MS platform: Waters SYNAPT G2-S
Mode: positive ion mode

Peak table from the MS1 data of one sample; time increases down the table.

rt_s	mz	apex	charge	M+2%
677	171.063	3.0e2	-	-
677	241.104	2.2e2	-	-
677	796.738	2.0e2	-	-
682	287.149	3.0e2	-	-
682	244.124	2.2e2	-	-
682	113.071	1.9e2	-	-
682	443.332	1.4e2	-	-
685	190.098	4.2e2	-	-
685	826.702	3.3e2	-	-
685	455.311	2.1e2	-	-
685	551.628	1.9e2	-	-
685	199.093	1.7e2	-	-
685	122.072	1.7e2	-	-
685	172.154	1.6e2	-	-
688	161.108	3.9e2	-	-
688	272.153	2.5e2	-	-
688	231.146	2.3e2	-	-
688	262.134	1.8e2	-	-
688	310.833	1.2e2	-	-
693	831.671	4.3e2	-	-
693	843.695	3.3e2	-	-
693	743.528	3.0e2	-	-
693	285.168	2.4e2	-	-
693	843.732	1.8e2	-	-
693	242.849	1.5e2	-	-
693	389.248	1.5e2	-	-
696	661.463	1.8e3	-	-
696	640.444	5.0e2	2	-
696	802.686	4.2e2	-	-
696	701.642	3.7e2	-	-
696	249.146	3.2e2	-	-
696	235.129	3.0e2	-	-
696	810.745	2.3e2	-	-
696	427.243	1.7e2	-	-
701	123.092	1.4e3	-	-
701	373.219	4.8e2	-	-
701	782.726	4.2e2	-	-
701	305.155	3.8e2	-	-
701	221.076	2.8e2	-	-
701	377.206	1.7e2	-	-
701	153.066	1.6e2	-	-
701	136.076	1.5e2	-	-
704	122.097	2.0e3	-	-
704	354.285	6.2e2	-	-
704	329.231	3.9e2	-	-
704	277.176	3.6e2	-	-
704	827.680	2.2e2	-	-
709	215.089	7.3e2	-	-
709	806.712	4.8e2	-	-
709	245.138	3.9e2	-	-
709	201.110	3.7e2	-	-
709	123.101	3.7e2	-	-
709	199.096	3.3e2	-	-
709	299.111	2.7e2	-	-
709	267.120	2.1e2	-	-
709	329.211	1.5e2	-	-
713	830.677	5.5e2	-	-
713	666.985	5.4e2	-	-
713	200.863	3.0e2	-	-
713	471.234	2.4e2	-	-
713	797.624	2.3e2	-	-
713	189.051	1.5e2	-	-
716	745.598	6.9e2	-	-
716	125.108	6.0e2	-	-
716	152.118	5.5e2	-	-
716	165.139	3.5e2	-	-
716	252.196	3.1e2	-	-
716	405.172	1.8e2	-	-
721	815.688	4.9e2	-	-
721	669.462	3.8e2	-	-
721	139.124	3.0e2	-	-
721	803.697	2.7e2	-	-
721	309.166	2.4e2	-	-
721	804.653	2.4e2	-	-
721	801.658	2.1e2	-	-
721	379.917	1.6e2	-	-
724	179.064	1.3e3	-	-
724	150.128	5.3e2	-	-
724	103.076	5.0e2	-	-
724	216.126	4.7e2	-	-
724	367.151	3.5e2	-	-
724	220.112	3.5e2	-	-
724	817.664	3.3e2	-	-
724	469.326	3.2e2	-	-
724	717.566	3.2e2	-	-
724	130.160	3.1e2	-	-
724	225.111	2.3e2	-	-
729	830.671	9.4e2	-	-
729	137.108	8.5e2	-	-
729	746.596	3.8e2	-	-
729	832.674	3.1e2	-	-
729	369.298	3.1e2	-	-
729	359.205	2.4e2	-	-
729	342.272	2.1e2	-	-
729	194.130	2.0e2	-	-
729	140.083	1.7e2	-	-
732	806.705	6.7e2	-	-
732	771.607	6.2e2	1	-
732	350.254	5.4e2	1	-
732	165.102	3.7e2	-	-
